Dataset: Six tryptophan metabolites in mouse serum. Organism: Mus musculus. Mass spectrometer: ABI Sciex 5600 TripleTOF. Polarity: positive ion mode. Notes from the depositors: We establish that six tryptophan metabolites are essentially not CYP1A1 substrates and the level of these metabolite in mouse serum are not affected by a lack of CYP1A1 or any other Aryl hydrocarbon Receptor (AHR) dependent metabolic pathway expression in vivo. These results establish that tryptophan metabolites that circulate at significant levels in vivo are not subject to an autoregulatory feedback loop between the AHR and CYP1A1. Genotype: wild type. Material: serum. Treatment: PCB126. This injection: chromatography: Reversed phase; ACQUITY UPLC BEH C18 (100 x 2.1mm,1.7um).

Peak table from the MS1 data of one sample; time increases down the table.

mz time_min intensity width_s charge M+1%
279.0946 9.47 3.7e2 12 - -
497.2752 9.47 3.6e2 14 - -
71.9291 9.47 3.2e2 185 - -
183.0634 9.47 3.1e2 17 - -
742.5010 9.47 3.0e2 24 - -
728.4878 9.47 2.9e2 45 - -
142.9633 9.47 2.8e2 14 - -
554.3639 9.47 2.8e2 10 - -
133.9282 9.47 2.6e2 88 - -
487.2907 9.47 2.5e2 38 - -
99.9688 9.47 2.4e2 31 - -
498.3617 9.47 2.2e2 17 - -
90.5065 9.47 2.0e2 31 - -
601.4382 9.47 1.8e2 38 - -
245.1003 9.47 1.6e2 17 - -
213.0741 9.47 1.5e2 12 - -
375.2355 9.51 1.1e3 17 1 23
514.2831 9.51 6.3e2 17 - -
370.2795 9.51 4.7e2 14 - -
353.2538 9.51 3.1e2 17 - -
251.1251 9.51 2.0e2 24 - -
463.3254 9.51 1.9e2 45 - -
440.2861 9.51 1.7e2 45 - -
281.1351 9.51 1.6e2 12 - -
581.3549 9.54 1.6e2 17 - -
145.9542 9.54 1.1e2 14 - -
243.1592 9.58 1.5e3 7 - -
261.1698 9.58 1.0e3 10 - -
347.1714 9.58 8.0e2 14 - -
355.1092 9.58 2.5e2 17 - -
357.2234 9.58 1.5e2 17 - -
225.1471 9.58 1.4e2 14 - -
551.3408 9.62 1.2e3 21 1 28
546.3837 9.62 6.8e2 17 - -
263.1267 9.62 5.3e2 12 - -
598.3907 9.62 5.2e2 21 - -
307.1529 9.62 1.7e2 21 - -
431.2278 9.62 1.3e2 19 - -
243.1205 9.66 1.1e3 271 1 15
625.4149 9.66 9.1e2 12 - -
637.4508 9.66 6.9e2 14 - -
126.9620 9.66 6.6e2 14 - -
586.4158 9.66 6.5e2 43 - -
526.3630 9.66 6.1e2 43 - -
644.4577 9.66 5.2e2 31 - -
579.4098 9.66 4.7e2 19 - -
495.3157 9.66 4.6e2 69 - -
315.1432 9.66 4.5e2 38 - -
182.9618 9.66 4.2e2 171 - -
672.4591 9.66 4.1e2 12 - -
97.9683 9.66 3.9e2 164 - -
529.3600 9.66 3.8e2 24 - -
390.2237 9.66 3.5e2 12 - -
671.4498 9.66 3.5e2 14 - -
388.2422 9.66 3.2e2 40 - -
236.9383 9.66 3.0e2 21 - -
207.1367 9.66 2.5e2 19 - -
231.1592 9.66 2.3e2 102 - -
399.2017 9.66 2.3e2 24 - -
330.1597 9.66 2.2e2 29 - -
606.3853 9.66 1.8e2 14 - -
309.1313 9.66 1.7e2 12 - -
311.1817 9.66 1.6e2 19 - -
419.2616 9.70 1.1e3 19 1 25
363.2181 9.70 8.5e2 10 - -
414.3062 9.70 6.8e2 19 - -
442.3372 9.70 5.3e2 152 - -
639.4326 9.70 5.0e2 14 - -
503.2850 9.70 3.8e2 14 - -
521.3665 9.70 3.6e2 17 - -
114.9707 9.70 3.0e2 176 - -
308.2063 9.70 2.4e2 21 - -
702.4984 9.70 2.2e2 40 - -
243.1591 9.74 1.6e3 10 - -
369.1918 9.74 4.1e2 55 - -
456.3172 9.74 2.6e2 21 - -
595.3661 9.78 1.3e3 21 - -
217.1436 9.78 1.2e3 10 - -
255.0899 9.78 1.1e3 7 - -
181.1222 9.78 9.3e2 12 - -
307.0850 9.78 3.5e2 19 - -
573.3855 9.78 2.8e2 19 - -
590.4119 9.82 8.0e2 17 - -
402.2191 9.82 3.3e2 19 - -
455.3078 9.82 3.0e2 24 - -
735.4520 9.82 2.4e2 19 - -
184.0587 9.82 2.3e2 36 - -
336.1294 9.82 2.0e2 31 - -
253.1797 9.82 2.0e2 14 - -
137.9639 9.82 1.7e2 26 - -
501.3829 9.82 1.7e2 12 - -
932.1682 9.86 1.0e3 7 - -
596.3687 9.86 9.1e2 10 - -
931.8701 9.86 8.5e2 10 - -
931.7708 9.86 8.5e2 7 - -
126.9643 9.86 6.8e2 59 - -
539.3785 9.86 5.6e2 43 - -
670.4455 9.86 5.6e2 12 - -
525.3263 9.86 5.5e2 12 - -
253.1422 9.86 5.2e2 14 - -
931.9716 9.86 5.2e2 10 - -
575.3377 9.86 5.0e2 12 - -
287.1454 9.86 4.7e2 38 - -
173.0791 9.86 4.3e2 10 - -
677.4093 9.86 4.1e2 26 - -
159.9636 9.86 4.0e2 78 - -
730.4987 9.86 3.8e2 26 - -
267.1585 9.86 3.7e2 10 - -
583.3692 9.86 3.7e2 17 - -
229.1434 9.86 3.5e2 17 - -
257.2486 9.86 3.4e2 62 - -
540.3758 9.86 3.2e2 14 - -
313.9061 9.86 3.1e2 36 - -
249.1466 9.86 3.0e2 29 - -
801.5576 9.86 2.9e2 12 - -
286.1346 9.86 2.6e2 62 - -
548.3492 9.86 2.4e2 14 - -
84.9945 9.86 2.3e2 88 - -
358.3032 9.86 1.9e2 17 - -
100.9564 9.86 1.9e2 45 - -
634.4375 9.90 7.5e2 17 - -
225.1116 9.90 2.8e2 19 - -
55.0067 9.90 2.6e2 26 - -
185.1156 9.90 2.3e2 33 - -
300.1496 9.90 1.5e2 19 - -
389.2514 9.94 1.7e3 273 1 28
251.1259 9.94 9.0e2 14 - -
463.2888 9.94 6.1e2 17 - -
299.1117 9.94 5.6e2 14 - -
458.3319 9.94 5.3e2 12 - -
193.1225 9.94 5.0e2 17 - -
73.0283 9.98 4.1e2 10 - -
299.1835 9.98 3.4e2 36 - -
418.2477 9.98 2.5e2 14 - -
191.1286 10.02 2.0e3 10 - -
639.3931 10.02 1.6e3 14 1 32
699.4875 10.02 9.1e2 59 - -
426.3095 10.02 7.6e2 64 - -
368.2678 10.02 6.9e2 50 - -
335.1268 10.02 6.6e2 159 - -
619.3664 10.02 6.2e2 19 - -
741.4996 10.02 6.1e2 10 - -
410.2790 10.02 5.8e2 43 - -
122.0962 10.02 5.3e2 173 - -
691.4259 10.02 4.9e2 10 - -
697.4713 10.02 4.3e2 38 - -
684.4610 10.02 4.1e2 12 - -
397.1864 10.02 4.0e2 55 - -
223.1333 10.02 3.9e2 31 - -
156.9656 10.02 3.8e2 83 - -
506.3389 10.02 3.8e2 29 - -
707.4551 10.02 3.6e2 14 - -
305.1608 10.02 3.2e2 36 - -
397.2231 10.02 3.0e2 24 - -
617.4100 10.02 2.6e2 14 - -
245.1002 10.02 2.5e2 12 - -
241.1428 10.02 2.5e2 59 - -
633.3809 10.02 2.4e2 19 - -
61.0071 10.02 2.0e2 21 - -
149.0234 10.02 1.8e2 59 - -
343.1732 10.06 9.5e2 297 - -
683.4203 10.06 8.7e2 17 - -
678.4650 10.06 7.5e2 17 - -
500.3793 10.06 4.6e2 24 - -
507.3133 10.06 4.5e2 17 - -
728.4860 10.06 3.5e2 24 - -
384.2950 10.06 3.4e2 52 - -
606.3922 10.06 3.3e2 10 - -
498.3645 10.06 3.2e2 21 - -
124.0866 10.06 3.1e2 107 - -
672.4493 10.06 2.4e2 12 - -
339.2905 10.06 2.3e2 48 - -
101.0594 10.06 2.2e2 109 - -
373.1854 10.06 2.2e2 19 - -
108.0807 10.06 2.1e2 81 - -
138.9766 10.06 1.6e2 36 - -
357.1515 10.06 1.5e2 14 - -
344.1537 10.10 8.7e2 17 - -
68.9933 10.10 4.9e2 207 - -
433.2775 10.10 3.8e2 19 - -
544.3659 10.10 2.5e2 14 - -
385.1804 10.10 2.4e2 26 - -
971.9215 10.14 2.0e3 10 3 189
971.8133 10.14 1.1e3 10 - -
308.2066 10.14 1.5e2 14 - -
775.3076 10.18 2.2e3 7 - -
932.4697 10.18 2.1e3 10 1 24
775.5599 10.18 1.9e3 7 - -
932.2671 10.18 1.8e3 10 2 70
932.1714 10.18 1.3e3 14 2 125
425.1689 10.18 1.2e3 14 - -
932.8697 10.18 1.2e3 7 - -
935.5608 10.18 1.1e3 10 - -
847.6974 10.18 1.0e3 7 - -
935.7614 10.18 9.1e2 7 - -
932.0676 10.18 9.1e2 14 1 57
932.9693 10.18 8.6e2 7 2 59
935.4621 10.18 8.4e2 7 2 101
934.2649 10.18 6.9e2 7 - -
847.9754 10.18 6.8e2 10 - -
